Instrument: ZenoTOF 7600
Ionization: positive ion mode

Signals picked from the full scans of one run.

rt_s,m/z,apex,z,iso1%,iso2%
247,979.948,1.1e3,-,-,-
247,1120.227,1.1e3,-,-,-
247,1119.652,9.8e2,-,-,-
247,1097.362,6.5e2,-,-,-
247,871.288,6.2e2,-,-,-
247,768.054,6.2e2,-,-,-
247,784.363,6.2e2,-,-,-
247,853.617,6.1e2,-,-,-
247,767.856,5.8e2,2,71,-
247,1086.075,5.8e2,-,-,-
247,1096.361,5.8e2,-,-,-
247,853.061,5.6e2,3,177,-
247,979.823,5.4e2,2,160,-
247,871.178,5.1e2,-,-,-
247,1085.789,4.7e2,-,-,-
247,960.318,4.6e2,-,-,-
247,1085.933,3.8e2,-,-,-
247,767.954,3.2e2,-,-,-
247,1279.255,3.0e2,3,127,-
247,950.443,2.6e2,-,-,-
247,1142.947,2.5e2,-,-,-
247,1085.645,2.2e2,-,-,-
247,960.443,2.1e2,-,-,-
247,1109.082,2.0e2,-,-,-
247,970.575,1.8e2,-,-,-
247,1109.369,1.8e2,-,-,-
247,1096.647,1.7e3,-,-,-
247,959.692,1.5e3,2,67,-
247,1120.082,1.3e3,-,-,-
247,980.198,1.0e3,-,-,-
247,959.566,1.0e3,2,131,-
247,853.283,9.3e2,-,-,-
247,652.414,7.5e2,1,27,-
247,1120.369,7.2e2,-,-,-
247,657.368,7.1e2,1,39,28
247,853.171,5.9e2,3,152,-
247,635.386,5.4e2,1,42,-
247,980.450,4.8e2,-,-,-
247,768.256,4.7e2,-,-,-
247,979.695,4.3e2,1,34,-
247,768.155,4.2e2,-,-,-
247,950.315,3.8e2,-,-,-
247,1279.421,3.0e2,-,-,-
247,950.192,2.8e2,-,-,-
247,871.620,2.8e2,-,-,-
247,1306.427,2.5e2,-,-,-
247,1279.754,1.7e2,-,-,-
248,1020.715,2.6e2,-,-,-
248,1134.775,1.8e2,-,-,-
249,567.286,1.2e3,-,-,-
249,624.311,3.2e2,-,-,-
249,627.649,2.6e2,-,-,-
260,1512.983,2.0e3,-,-,-
262,1668.538,2.0e3,-,-,-
264,1257.081,1.4e3,-,-,-
266,1516.988,1.2e3,-,-,-
274,1674.212,1.6e3,-,-,-
275,1146.835,1.8e3,-,-,-
276,1692.776,8.3e2,-,-,-
276,1692.547,7.7e2,-,-,-
276,1355.169,9.7e2,-,-,-
276,1146.760,7.9e2,-,-,-
277,1076.709,1.1e3,-,-,-
277,1242.239,8.3e2,-,-,-
277,1369.821,7.0e2,-,-,-
278,1490.686,2.0e3,-,-,-
278,1490.585,1.9e3,-,-,-
278,1076.782,1.6e3,-,-,-
278,1064.993,1.1e3,-,-,-
278,1355.077,6.2e2,-,-,-
278,1668.200,5.3e2,-,-,-
278,1370.173,1.6e3,-,-,-
278,1369.992,1.2e3,-,-,-
278,994.260,9.6e2,-,-,-
278,856.720,7.7e2,-,-,-
278,1667.866,6.5e2,-,-,-
278,1863.607,4.6e2,-,-,-
279,1501.581,4.4e2,-,-,-
279,1686.207,3.5e2,-,-,-
280,1686.316,6.2e2,-,-,-
280,1662.871,5.0e2,-,-,-
280,935.870,3.6e2,-,-,-
280,1512.990,2.9e2,-,-,-
280,802.582,4.9e2,-,-,-
280,1492.685,4.8e2,-,-,-
280,1685.984,4.4e2,-,-,-
280,952.815,3.2e2,-,-,-
281,1269.832,4.4e2,-,-,-
281,1668.647,4.2e2,-,-,-
281,1496.785,3.7e2,-,-,-
281,1496.487,3.7e2,-,-,-
282,1159.456,1.8e3,-,-,-
282,1159.223,6.9e2,-,-,-
282,1017.472,4.5e2,-,-,-
282,1662.429,4.0e2,-,-,-
282,1681.210,3.9e2,-,-,-
282,1658.995,3.5e2,-,-,-
282,1686.096,2.7e2,-,-,-
282,994.325,8.8e2,-,-,-
282,1017.070,6.1e2,-,-,-
